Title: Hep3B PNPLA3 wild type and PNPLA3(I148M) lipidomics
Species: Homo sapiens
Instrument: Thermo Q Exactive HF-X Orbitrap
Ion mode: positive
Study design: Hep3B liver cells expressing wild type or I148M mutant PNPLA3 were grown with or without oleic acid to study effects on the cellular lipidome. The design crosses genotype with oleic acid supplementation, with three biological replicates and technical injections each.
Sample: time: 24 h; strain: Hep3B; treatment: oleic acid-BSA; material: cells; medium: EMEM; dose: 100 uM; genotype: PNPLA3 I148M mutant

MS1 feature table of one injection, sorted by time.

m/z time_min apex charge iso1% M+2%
995.8979 22.92 3.8e6 1 67 28
1046.9679 22.92 1.5e6 1 72 23
1011.8682 22.92 1.0e6 1 72 35
369.3515 22.97 6.7e6 1 30 -
1379.3286 22.97 1.5e6 1 130 63
1020.9523 22.98 7.4e5 1 51 25
969.8826 23.00 1.7e6 1 67 23
1030.9742 23.07 1.5e6 1 76 31
1071.0050 23.12 2.7e6 1 81 29
1004.9578 23.15 2.0e6 1 72 35
1331.2500 23.18 1.8e6 1 112 62
1241.0208 23.20 8.6e5 1 90 43
948.9301 23.23 8.2e5 1 67 28
778.7441 23.23 7.6e5 - - -
978.9414 23.24 1.3e6 1 75 24
922.9154 23.31 6.3e5 1 56 -
1044.9893 23.32 3.7e6 1 70 26
1492.3707 23.35 2.7e6 1 130 66
779.7391 23.35 1.5e6 1 50 -
1470.3943 23.35 1.1e6 1 124 81
243.2111 23.35 6.7e5 - - -
1104.0453 23.37 1.4e6 1 83 34
757.6838 23.37 1.1e6 1 64 -
808.7541 23.37 8.8e5 1 52 22
760.6725 23.37 7.6e5 - - -
1514.4379 23.40 1.1e6 1 95 46
1018.9736 23.41 4.8e6 1 69 26
1281.0523 23.41 2.8e6 1 89 44
875.7891 23.41 1.3e6 - - -
851.7886 23.41 1.0e6 - - -
822.7538 23.41 9.5e5 1 55 -
786.6006 23.41 6.2e5 - - -
992.9577 23.52 3.7e6 1 70 22
369.3515 23.63 2.7e6 1 37 -
1099.0369 23.63 7.2e5 1 68 31
1399.3129 23.73 1.1e6 1 92 52
1073.0208 23.81 7.9e5 1 77 33
822.7536 23.96 7.2e5 - - -
849.7729 24.02 1.1e6 - - -
1543.4848 24.04 4.3e6 1 121 72
780.7590 24.04 3.2e6 1 58 17
369.3515 24.35 4.8e6 1 27 4
1491.4531 24.35 1.6e6 1 113 60
234.0972 24.44 1.1e6 - - -
902.8170 24.51 6.7e6 1 58 -
876.8010 24.51 5.4e6 1 55 28
874.7855 24.51 2.0e6 1 65 -
850.7849 24.51 2.0e6 - - -
848.7699 24.51 1.8e6 - - -
930.8489 24.51 1.3e6 1 68 -
905.8348 24.51 9.7e5 - - -
881.7564 24.51 7.4e5 - - -
907.7730 24.51 7.2e5 1 63 -
822.7537 24.51 7.0e5 - - -
271.1515 24.86 1.7e6 - - -
1027.9117 24.99 9.6e5 1 79 -
504.0409 24.99 9.0e5 1 27 38
707.6055 25.01 1.2e6 - - -
217.1046 25.01 1.2e6 - - -
213.0870 25.03 1.6e6 - - -
430.9139 25.03 1.1e6 - - -
215.1253 25.03 6.0e5 - - -
226.9516 25.04 4.5e6 1 4 -
294.9390 25.04 1.2e6 - - -
288.9222 25.04 1.2e6 - - -
362.9264 25.04 1.1e6 - - -
272.9445 25.04 8.5e5 1 17 13
242.9256 25.04 8.1e5 - - -
249.1548 25.06 9.4e5 1 16 12
220.9348 25.06 7.7e5 - - -
230.1239 25.07 1.6e6 1 12 14
760.5855 25.14 1.4e6 1 44 14
786.6011 25.14 6.9e5 1 49 -
246.1014 25.15 2.8e6 1 9 -
227.0704 25.18 4.0e6 1 9 1
316.0017 25.18 6.7e5 1 9 -
208.0395 25.27 1.8e6 - - -
226.0122 25.33 6.4e5 1 7 40
732.5540 25.77 2.4e6 1 45 20
760.5851 25.77 2.0e6 1 45 -
758.5697 25.77 1.4e6 1 44 -
701.6193 25.77 7.8e5 - - -
786.6009 25.77 7.5e5 1 49 28
732.5530 26.13 9.8e5 1 49 20
760.5843 26.13 6.6e5 1 46 -
